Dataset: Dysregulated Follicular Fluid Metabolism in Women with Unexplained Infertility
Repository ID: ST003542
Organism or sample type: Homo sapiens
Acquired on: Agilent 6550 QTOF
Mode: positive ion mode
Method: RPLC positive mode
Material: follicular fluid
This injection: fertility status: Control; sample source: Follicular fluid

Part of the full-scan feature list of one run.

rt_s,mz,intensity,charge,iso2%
142,121.0228,1.5e3,-,-
142,150.0882,1.4e3,-,-
142,171.1112,1.0e3,-,-
142,274.1625,9.7e2,-,-
142,251.0481,8.3e2,-,-
142,148.0376,8.0e2,-,-
142,213.1555,7.7e2,-,-
142,241.1380,7.5e2,-,-
142,214.1409,7.3e2,-,-
142,311.1428,6.7e2,-,-
145,195.0852,1.5e4,-,-
145,136.0627,9.6e3,-,-
145,194.1140,6.5e3,-,-
145,108.0659,1.8e3,-,-
145,149.0659,1.6e3,-,-
145,530.0974,1.5e3,-,-
145,213.1130,1.3e3,-,-
145,253.1371,1.3e3,-,-
145,203.0794,1.3e3,-,-
145,239.0487,1.1e3,-,-
145,281.1339,9.9e2,-,-
145,273.1253,8.1e2,-,-
145,207.0771,7.1e2,-,-
145,219.0223,7.1e2,-,-
145,198.0927,6.9e2,-,-
145,259.0797,6.8e2,-,-
145,304.0513,6.4e2,-,-
149,218.1718,7.8e3,1,-
149,107.5428,3.4e3,-,-
149,179.1029,1.8e3,-,-
149,149.0678,1.7e3,-,-
149,155.0680,1.3e3,-,-
149,100.0375,1.3e3,-,-
149,182.1151,1.3e3,-,-
149,152.1128,1.1e3,-,-
149,304.1716,1.0e3,-,-
149,240.0757,8.5e2,-,-
149,133.0619,8.2e2,-,-
149,325.1587,6.7e2,-,-
153,145.0473,1.4e4,-,-
153,158.9712,5.7e3,-,-
153,236.0635,2.8e3,-,-
153,134.0676,1.6e3,-,-
153,316.1713,1.2e3,-,-
153,180.0991,1.1e3,-,-
153,190.1403,1.1e3,-,-
153,244.1102,9.7e2,-,-
153,323.0955,9.3e2,-,-
153,133.9701,8.9e2,-,-
153,133.9835,8.1e2,-,-
153,250.1584,7.8e2,-,-
153,208.1301,7.2e2,-,-
153,161.0696,6.8e2,-,-
153,307.1107,5.9e2,-,-
156,200.1249,4.4e3,-,-
156,215.1329,2.6e3,-,-
156,119.1041,2.4e3,-,-
156,124.0750,1.7e3,-,-
156,126.0903,1.5e3,-,-
156,209.1158,1.5e3,-,-
156,189.9890,1.4e3,-,-
156,207.1442,1.4e3,-,-
156,271.2341,1.4e3,-,-
156,172.0106,1.3e3,-,-
156,301.1218,1.2e3,-,-
156,112.9674,1.0e3,-,-
156,112.9757,9.8e2,-,-
156,258.0397,7.9e2,-,-
156,272.0878,6.7e2,-,-
156,260.1451,6.1e2,-,-
156,293.1328,5.5e2,-,-
160,263.0261,1.0e4,1,-
160,195.1191,8.7e3,-,-
160,128.0690,2.7e3,-,-
160,320.1637,1.6e3,-,-
160,190.0298,1.4e3,-,-
160,137.0678,1.3e3,-,-
160,200.1607,8.3e2,-,-
164,143.1156,1.6e4,-,-
164,118.1208,8.2e3,-,-
164,275.1064,4.9e3,1,-
164,174.1095,2.6e3,-,-
164,100.1104,1.3e3,-,-
164,251.1569,1.2e3,-,-
164,173.0093,9.2e2,-,-
164,230.1385,8.9e2,-,-
164,239.0261,6.8e2,-,-
164,128.9821,6.0e2,-,-
164,145.9633,5.3e2,-,-
167,197.1252,1.6e4,1,-
167,233.0758,1.7e3,-,-
167,276.1762,7.0e2,-,-
167,235.0727,6.9e2,-,-
167,276.9762,6.9e2,-,-
167,110.0996,6.3e2,-,-
167,323.1030,6.0e2,-,-
171,165.0288,1.3e4,-,-
171,181.0926,3.4e3,-,-
171,187.0091,1.9e3,-,-
171,161.0565,8.5e2,-,-
174,158.1152,4.7e3,-,-
174,154.0836,4.6e3,-,-
174,198.9985,4.0e3,-,-
174,246.1837,1.7e3,-,-
174,262.1612,1.4e3,-,-
174,218.0201,1.2e3,-,-
174,127.1103,8.1e2,-,-
174,232.0366,5.6e2,-,-
174,148.0490,5.6e2,-,-
174,208.9813,5.1e2,-,-
174,156.0078,4.0e2,-,-
177,195.1126,1.5e4,1,-
177,216.1561,6.2e2,-,-
177,154.9880,5.2e2,-,-
180,199.9978,1.3e3,-,-
180,214.9686,1.0e3,-,-
180,289.1199,9.8e2,-,-
180,167.0848,9.3e2,-,-
180,223.0694,7.3e2,-,-
180,231.0888,6.6e2,-,-
180,254.0975,6.6e2,-,-
180,256.8168,5.7e2,-,-
183,138.0892,3.6e3,-,-
183,103.0930,3.6e3,-,-
183,119.1234,7.6e2,-,-
183,224.0652,6.5e2,-,-
183,132.0431,4.7e2,-,-
186,112.9673,8.9e2,-,-
186,286.2082,7.7e2,-,-
186,247.0314,7.2e2,-,-
186,152.0141,6.0e2,-,-
186,182.0556,6.0e2,-,-
186,250.1549,4.9e2,-,-
186,256.0445,4.8e2,-,-
187,197.0025,5.4e3,-,-
187,142.0839,5.3e3,-,-
187,168.0482,9.8e2,-,-
187,129.0659,5.8e2,-,-
187,102.9461,5.5e2,-,-
187,259.0532,5.3e2,-,-
187,424.6737,4.6e2,-,-
190,287.1925,4.5e3,1,-
190,345.2699,3.3e3,1,-
190,209.1216,1.1e3,-,-
190,166.0325,9.5e2,-,-
190,189.0173,8.9e2,-,-
190,147.0399,8.7e2,-,-
190,145.0322,5.2e2,-,-
190,178.9915,4.5e2,-,-
193,102.0532,2.2e3,-,-
193,136.5635,1.5e3,-,-
193,390.2332,8.1e2,-,-
193,191.9680,3.6e2,-,-
196,205.1855,1.8e3,-,-
196,127.1196,9.8e2,-,-
196,141.0374,8.3e2,-,-
196,173.0112,7.4e2,-,-
196,140.1103,5.7e2,-,-
196,369.3463,5.7e2,-,-
196,392.9625,5.3e2,-,-
196,239.9708,5.2e2,-,-
197,439.3240,4.8e3,1,36
197,184.1666,2.6e3,-,-
197,208.9530,7.7e2,-,-
197,133.9692,7.7e2,-,-
197,185.1697,6.7e2,-,-
197,116.0103,5.2e2,-,-
197,131.1604,4.8e2,-,-
198,141.9566,1.5e3,-,-
198,169.0323,5.6e2,-,-
198,452.8753,5.6e2,-,-
198,251.0508,5.5e2,-,-
198,252.8978,4.7e2,-,-
198,133.9254,4.6e2,-,-
201,137.0577,1.3e3,-,-
201,198.0023,8.1e2,-,-
201,243.9220,5.1e2,-,-
204,129.0524,8.0e2,-,-
204,316.0096,6.6e2,-,-
204,240.0244,3.9e2,-,-
208,186.1462,6.6e3,-,-
211,172.0135,1.3e3,-,-
211,254.8193,4.0e2,-,-
214,230.1826,4.3e3,1,-
214,300.1416,1.0e3,-,-
214,172.1657,9.0e2,-,-
214,276.9753,8.3e2,-,-
214,241.1387,6.9e2,-,-
214,325.1177,6.0e2,-,-
218,115.0525,1.4e4,-,-
218,191.0115,7.5e3,-,-
218,237.0327,1.0e3,-,-
218,161.0735,8.4e2,-,-
218,132.0424,6.4e2,-,-
220,143.0709,1.5e4,-,-
220,142.0627,8.6e3,-,-
220,160.0734,4.3e3,-,-
220,134.9675,4.0e3,-,-
220,135.0512,1.6e3,-,-
220,154.0474,1.1e3,-,-
220,132.8878,1.0e3,-,-
220,112.9752,9.5e2,-,-
220,131.9275,8.9e2,-,-
220,159.1482,5.0e2,-,-
223,319.1609,1.5e4,1,-
223,226.1025,2.0e3,-,-
223,172.9870,1.3e3,-,-
223,128.9976,1.1e3,-,-
223,245.1851,9.2e2,-,-
223,268.0021,7.3e2,-,-
227,165.0633,8.1e3,-,-
227,132.0783,6.5e3,-,-
227,114.0643,6.0e3,-,-
227,176.0678,2.5e3,-,-
227,196.0946,1.5e3,-,-
227,121.0368,9.8e2,-,-
227,125.0216,9.0e2,-,-
227,128.9821,6.1e2,-,-
231,132.9708,1.0e4,-,-
231,137.0217,2.4e3,-,-
231,123.0525,1.6e3,-,-
231,124.0385,1.5e3,-,-
231,370.0623,1.4e3,-,-
231,285.1282,8.1e2,-,-
235,131.1157,8.5e3,-,-
235,386.0567,8.3e3,1,-
235,205.0940,5.1e3,-,-
235,159.0632,3.9e3,-,-
235,153.0981,2.4e3,-,-
235,177.0985,1.7e3,-,-
235,150.1099,1.5e3,-,-
235,189.0319,1.1e3,-,-
235,149.0679,1.1e3,-,-
235,161.0677,1.0e3,-,-
235,200.0927,9.9e2,-,-
235,186.0194,8.7e2,-,-
235,251.1557,8.6e2,-,-
238,113.1055,8.6e3,-,-
238,376.2278,5.1e3,1,-
238,315.2272,3.9e3,-,-
238,260.1454,3.5e3,-,-
238,264.1319,3.4e3,-,-
238,329.1527,2.4e3,-,-
238,352.2286,2.3e3,-,-
238,108.0659,2.2e3,-,-
238,117.0209,2.1e3,-,-
238,309.2341,2.1e3,-,-
238,151.0371,2.1e3,-,-
238,292.1623,2.0e3,-,-
238,183.1457,1.8e3,-,-
238,157.1305,1.4e3,-,-
238,226.0502,1.1e3,-,-
238,265.1043,1.1e3,-,-
238,219.1033,1.1e3,-,-
238,122.0076,1.1e3,-,-
238,222.1568,1.1e3,-,-
238,260.1110,9.8e2,-,-
238,231.0812,9.5e2,-,-
238,126.0559,7.3e2,-,-
238,530.0963,7.1e2,-,-
243,249.1434,1.6e4,1,-
243,130.0841,9.2e3,-,-
243,277.1722,6.6e3,-,-
243,172.0942,5.5e3,-,-
243,140.0686,4.1e3,-,-
243,203.0815,3.6e3,-,-
243,318.1868,3.2e3,-,-
243,193.0088,3.0e3,-,-
243,254.0965,2.8e3,-,-
243,396.0809,2.4e3,-,-
243,263.1249,2.3e3,-,-
243,167.0680,1.8e3,-,-
243,258.1247,1.6e3,-,-
243,281.1336,1.6e3,-,-
243,287.2653,1.5e3,-,-
243,330.1147,1.3e3,-,-
243,108.0463,1.2e3,-,-
243,336.2334,1.2e3,-,-
243,272.1475,1.2e3,-,-
243,308.7579,1.1e3,-,-
243,192.1562,1.1e3,-,-
243,155.0812,1.0e3,-,-
243,228.1225,9.7e2,-,-
243,256.1594,8.8e2,-,-
243,262.0879,8.7e2,-,-
243,395.0966,8.7e2,-,-
243,271.2337,8.3e2,-,-
243,297.1294,8.1e2,-,-
246,245.1248,7.9e3,1,-
246,187.1422,4.6e3,-,-
246,191.0677,3.4e3,-,-
246,194.0772,2.2e3,-,-
246,509.1388,1.8e3,-,-
246,198.1463,1.8e3,-,-
246,171.0173,1.3e3,-,-
246,352.0912,1.1e3,-,-
246,195.0611,9.5e2,-,-
249,125.9842,1.1e3,-,-
249,377.1392,8.2e2,-,-
249,164.0725,8.0e2,-,-
254,163.0366,3.6e3,-,-
254,254.1921,2.4e3,-,-
254,146.1153,2.0e3,-,-
254,146.9931,8.3e2,-,-
258,319.1323,1.3e4,1,-
258,360.1971,8.8e3,1,-
258,229.0652,6.0e3,-,-
258,178.0821,3.4e3,-,-
258,156.0305,1.7e3,-,-
261,402.2072,9.4e3,1,-
261,235.0924,7.8e3,-,-
261,172.1305,7.0e3,-,-
261,151.0735,6.1e3,-,-
261,105.0353,5.7e3,-,-
261,127.0734,4.7e3,-,-
261,345.1490,4.7e3,-,-
261,160.0919,3.7e3,-,-
261,314.1759,2.7e3,-,-
261,127.1098,2.3e3,-,-
261,157.0147,2.2e3,-,-
261,323.1671,1.6e3,-,-
265,215.1231,1.2e4,1,-
265,209.1606,1.1e4,-,-
265,138.0527,9.1e3,-,-
265,241.1054,8.2e3,-,-
265,169.0840,6.8e3,-,-
265,147.0888,6.2e3,-,-
265,313.1586,5.4e3,-,-
265,168.0629,4.4e3,-,-
265,171.0984,4.3e3,-,-
265,257.0785,4.0e3,-,-
265,225.1073,3.7e3,-,-
265,277.1002,3.5e3,-,-
265,268.1706,3.3e3,-,-
265,248.1097,3.0e3,-,-
265,323.1050,2.8e3,-,-
265,176.0309,2.6e3,-,-
265,139.0509,2.1e3,-,-
265,315.1213,2.1e3,-,-
265,155.0688,1.7e3,-,-
265,139.9859,1.7e3,-,-
265,222.1817,1.5e3,-,-
265,133.9675,1.3e3,-,-
269,153.0887,1.4e4,-,-
269,263.0854,1.4e4,1,-
269,227.1245,1.1e4,1,-
269,193.1197,9.7e3,-,-
269,237.1074,6.4e3,-,-
269,284.2023,6.3e3,-,-
269,299.1481,6.2e3,1,-
269,253.1384,6.2e3,-,-
269,175.0343,5.1e3,-,-
269,283.1498,5.0e3,-,-
269,371.2320,5.0e3,-,-
269,256.1713,4.5e3,-,-
269,279.1169,4.4e3,-,-
269,173.0779,4.3e3,-,-
269,177.0299,3.5e3,-,-
269,141.0511,2.5e3,-,-
269,140.0530,2.4e3,-,-
269,197.1633,1.9e3,-,-
269,341.1902,1.7e3,-,-
269,183.0667,1.3e3,-,-
272,206.1143,1.6e4,-,-
272,223.1289,1.4e4,1,-
272,180.0183,1.2e4,-,-
272,125.0942,1.2e4,-,-
272,286.1613,7.8e3,-,-
272,316.1710,7.2e3,-,-
272,153.1250,7.1e3,-,-
272,249.1070,6.1e3,-,-
272,274.1612,6.1e3,-,-
272,224.0259,5.8e3,-,-
272,207.0967,4.0e3,-,-
272,290.1916,4.0e3,-,-
272,182.0154,3.2e3,-,-
272,404.2221,2.7e3,-,-
272,168.1360,2.6e3,-,-
272,560.1075,2.5e3,-,-
272,210.1117,2.4e3,-,-
272,198.0409,2.4e3,-,-
272,240.0657,2.3e3,-,-
272,343.1619,2.2e3,-,-
272,252.1307,2.0e3,-,-
272,141.1256,1.9e3,-,-
272,256.0843,1.8e3,-,-
272,304.1706,1.7e3,-,-
275,251.1224,1.2e4,-,-
275,107.0837,8.3e3,-,-
275,291.1916,6.9e3,-,-
275,113.0577,6.8e3,-,-
275,167.0825,6.7e3,-,-
275,163.1184,6.7e3,-,-
275,274.1951,5.7e3,-,-
275,311.1415,4.7e3,-,-
275,169.1234,4.3e3,-,-
275,316.1283,4.2e3,-,-
275,243.0816,4.1e3,-,-
275,248.0548,4.1e3,-,-
275,276.1763,4.0e3,-,-
